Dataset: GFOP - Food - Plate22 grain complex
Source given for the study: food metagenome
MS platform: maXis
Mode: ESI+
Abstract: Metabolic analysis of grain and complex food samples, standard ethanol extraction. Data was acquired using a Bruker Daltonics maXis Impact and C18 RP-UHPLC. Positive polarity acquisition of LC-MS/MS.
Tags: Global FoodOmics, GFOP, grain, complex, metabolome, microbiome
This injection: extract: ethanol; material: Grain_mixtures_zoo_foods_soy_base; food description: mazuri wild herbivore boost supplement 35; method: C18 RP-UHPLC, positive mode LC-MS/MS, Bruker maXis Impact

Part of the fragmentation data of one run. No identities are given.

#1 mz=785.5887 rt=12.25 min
<mz_values>785.5884 505.3453 211.0926 529.3499 184.0742 575.5052 576.5113 783.6141 783.5230</mz_values>
<intensity_values>9999 889 677 457 388 316 255 255 246</intensity_values>

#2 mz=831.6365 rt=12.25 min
<mz_values>831.6327 828.6254 829.6537</mz_values>
<intensity_values>9999 243 225</intensity_values>

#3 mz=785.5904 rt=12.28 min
<mz_values>785.5925 211.0949 505.3523 529.3474 184.0746 575.5117 783.2801</mz_values>
<intensity_values>9999 665 509 500 471 318 236</intensity_values>

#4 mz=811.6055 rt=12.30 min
<mz_values>811.6082 531.3691 211.0935 623.4899 529.3550 808.5582 809.5842 809.2988 808.7879 532.3509 809.5455</mz_values>
<intensity_values>9999 572 512 397 354 334 322 279 267 236 230</intensity_values>

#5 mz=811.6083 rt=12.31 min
<mz_values>811.6063 211.0938 529.3514 809.5812 531.3772 601.5121 623.5071 809.5350 509.3860 532.3607 184.0707 227.1355 95.0841</mz_values>
<intensity_values>9999 1174 570 481 404 338 322 278 269 265 259 255 252</intensity_values>

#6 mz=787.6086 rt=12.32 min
<mz_values>787.6055 785.5876 184.0714 785.5131 786.0142 277.2210 783.7921</mz_values>
<intensity_values>9999 3564 525 525 496 352 335</intensity_values>

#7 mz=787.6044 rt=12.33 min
<mz_values>787.6053 785.5850 785.5266 211.0916 786.0051</mz_values>
<intensity_values>9999 3462 743 357 357</intensity_values>

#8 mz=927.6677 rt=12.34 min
<mz_values>881.6288 927.6658 882.6306 841.5968 909.6553 842.5968 925.6496 910.6647 333.2055 883.6349 649.4399 924.6995 617.4478 631.4337 869.6282 603.4059 800.5942 843.5920 595.4719 650.4495 799.5817 315.1916 923.6893 884.6422 911.6531 651.4516 632.4409 689.4657 844.6118 832.6073 287.1586 647.4283 596.4672 604.3998 731.5124 618.4449</mz_values>
<intensity_values>9999 6855 6201 3330 2951 2132 2103 2014 1852 1730 1244 1194 1036 992 981 859 838 665 654 651 629 626 575 557 525 489 467 456 453 446 442 424 388 377 374 356</intensity_values>

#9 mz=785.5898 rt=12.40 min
<mz_values>785.5897 529.3506 211.0945 505.3489 597.4853 575.5068 506.3538 530.3470 227.1289 507.3672 599.4948 491.3757 531.3633 576.5072 492.3742 598.4860 503.3670 783.5823 184.0752 783.5276 124.0852 783.7828</mz_values>
<intensity_values>9999 1089 947 607 363 323 282 271 240 226 164 145 139 135 128 122 110 109 107 96 91 78</intensity_values>

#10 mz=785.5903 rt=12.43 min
<mz_values>785.5902 529.3513 491.3694 211.0945 505.3486 597.4937 599.5050 530.3513 575.5031 600.5013 531.3597 784.0196 155.1055 783.2809 783.5786 492.3734 529.2963 601.5122 506.3470 227.1262</mz_values>
<intensity_values>9999 1132 627 485 472 388 360 312 270 262 240 220 215 215 215 207 197 197 195 193</intensity_values>

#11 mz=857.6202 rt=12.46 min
<mz_values>857.6273 261.1454 579.4009 577.3872 580.4063 597.4823 262.1502 578.3868 619.4655 581.4002 577.3404 855.6422</mz_values>
<intensity_values>9999 1444 719 571 409 233 217 214 155 147 125 119</intensity_values>

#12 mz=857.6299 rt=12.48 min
<mz_values>857.6265 261.1459 579.4017 577.3861 580.4029 262.1502 578.3936 597.4859 555.3981 221.1500 619.4622 557.4143 123.1164 620.4740 598.4929 855.6041</mz_values>
<intensity_values>9999 2044 1026 847 373 289 289 185 169 161 152 109 94 93 92 88</intensity_values>

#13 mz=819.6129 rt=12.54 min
<mz_values>819.6112 539.3710 221.1143 540.3679 599.4995 541.3737 817.5271 817.6220 621.4845 601.5124</mz_values>
<intensity_values>9999 2093 1543 427 383 300 268 248 211 168</intensity_values>

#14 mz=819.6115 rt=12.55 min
<mz_values>819.6139 539.3694 221.1145 540.3729 517.3876 222.1185 541.3705 599.5018 600.5055 621.4849</mz_values>
<intensity_values>9999 1927 1504 537 396 349 283 244 227 211</intensity_values>

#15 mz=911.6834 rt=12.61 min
<mz_values>911.6727 633.4562 317.2078 909.7122 634.4277</mz_values>
<intensity_values>9999 1120 742 318 310</intensity_values>

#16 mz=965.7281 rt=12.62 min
<mz_values>965.7247 861.6183 862.6252 793.5917 309.2828 845.6226 794.5927 310.2811 903.6764 963.7043 860.6459</mz_values>
<intensity_values>9999 1352 772 479 385 302 262 222 217 203 189</intensity_values>

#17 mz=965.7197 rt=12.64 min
<mz_values>965.7271 861.6259 862.6276 793.5927 309.2798 794.6077 963.6885 863.6362 887.6685 846.6423</mz_values>
<intensity_values>9999 948 850 499 422 322 279 263 224 222</intensity_values>

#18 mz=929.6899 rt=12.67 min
<mz_values>929.6815 842.5995 841.5899 927.6703 911.6757 912.6794 843.6055 926.7127 925.6979 651.4621 483.3516 789.5810 760.5466 813.5922 858.5914 317.2016 913.6751</mz_values>
<intensity_values>9999 4660 4572 3134 2353 1930 1560 1150 1022 921 807 720 592 565 565 558 525</intensity_values>

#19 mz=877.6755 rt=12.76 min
<mz_values>877.6740 310.2865</mz_values>
<intensity_values>9999 132</intensity_values>

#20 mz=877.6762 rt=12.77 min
<mz_values>877.6744 309.2784 310.2875</mz_values>
<intensity_values>9999 275 143</intensity_values>

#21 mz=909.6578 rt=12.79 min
<mz_values>909.6592 315.1929 631.4280 632.4401 316.1978 907.6893 906.6928</mz_values>
<intensity_values>9999 1894 1653 607 492 330 300</intensity_values>

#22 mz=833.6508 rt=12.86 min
<mz_values>833.6492 310.2805 309.2833</mz_values>
<intensity_values>9999 221 219</intensity_values>

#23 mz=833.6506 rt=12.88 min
<mz_values>833.6484 309.2783 310.2946 808.7864</mz_values>
<intensity_values>9999 86 71 67</intensity_values>

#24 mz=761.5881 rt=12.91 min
<mz_values>761.5912 505.3560 211.0892 551.4932 573.4804</mz_values>
<intensity_values>9999 904 555 475 364</intensity_values>

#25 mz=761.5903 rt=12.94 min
<mz_values>761.5924 505.3510 759.8471 211.0917 759.5315</mz_values>
<intensity_values>9999 1701 837 698 496</intensity_values>

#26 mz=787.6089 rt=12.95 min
<mz_values>787.6060 211.0973 531.3693 505.3454 599.5063 785.5039 184.0708 309.2780 785.5895 786.0233</mz_values>
<intensity_values>9999 872 629 463 397 300 247 213 211 175</intensity_values>

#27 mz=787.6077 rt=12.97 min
<mz_values>787.6075 211.0930 531.3654 505.3498 309.2753 785.5797 599.5035 124.0872 577.5156 578.5222 506.3576 227.1287</mz_values>
<intensity_values>9999 710 710 688 444 244 224 220 195 193 191 182</intensity_values>

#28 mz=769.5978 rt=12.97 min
<mz_values>769.5948 513.3641 489.3498 514.3608 491.3713</mz_values>
<intensity_values>9999 893 756 563 464</intensity_values>

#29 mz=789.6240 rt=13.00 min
<mz_values>789.6204 787.6045 211.0958 184.0725 505.3651 787.5145 531.3720 786.5974 309.2786 577.5239</mz_values>
<intensity_values>9999 4431 244 207 207 207 167 154 138 132</intensity_values>

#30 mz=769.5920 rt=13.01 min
<mz_values>769.5979 184.0736 597.4821 491.3740</mz_values>
<intensity_values>9999 1203 754 546</intensity_values>

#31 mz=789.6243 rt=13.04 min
<mz_values>789.6238 787.6046 786.6113 787.5244 493.3851 135.0784 786.5068 184.0713</mz_values>
<intensity_values>9999 1816 734 426 267 225 220 217</intensity_values>

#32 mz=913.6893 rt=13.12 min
<mz_values>913.6902 911.6756 319.2248 635.4645 595.4722 636.4710 617.4560 317.2071 637.4799 909.7193 320.2237 597.4827 910.7164 596.4735 261.2221 633.4510 335.2548 618.4540 121.0999 301.2180 262.2270 613.4859 611.4706 634.4409 638.4870 599.4996 635.3599 135.1142 874.7087 593.4519 621.4862 727.5607 131.0853 163.1478 263.2362</mz_values>
<intensity_values>9999 1462 957 893 347 312 265 231 228 222 214 209 206 202 178 146 134 131 110 109 99 91 82 80 76 70 70 69 69 67 67 66 62 61 61</intensity_values>

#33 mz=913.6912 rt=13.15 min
<mz_values>913.6909 911.6760 319.2244 635.4628 636.4730 595.4756 320.2263 317.2100 909.7425 596.4763 910.7298 617.4537 909.7086 101.0705 597.4792 637.4839 910.6369 286.9875 283.0193 261.2229 851.5507 599.4995 618.4639 633.4575 910.5526 911.5671 727.5786 318.2098 335.2678 613.4904 728.5746 135.1149 615.5035 638.4746 123.1182</mz_values>
<intensity_values>9999 1217 1103 925 573 359 331 284 232 225 224 223 221 199 199 190 190 170 169 159 140 137 137 128 128 114 113 106 97 93 90 89 89 89 76</intensity_values>
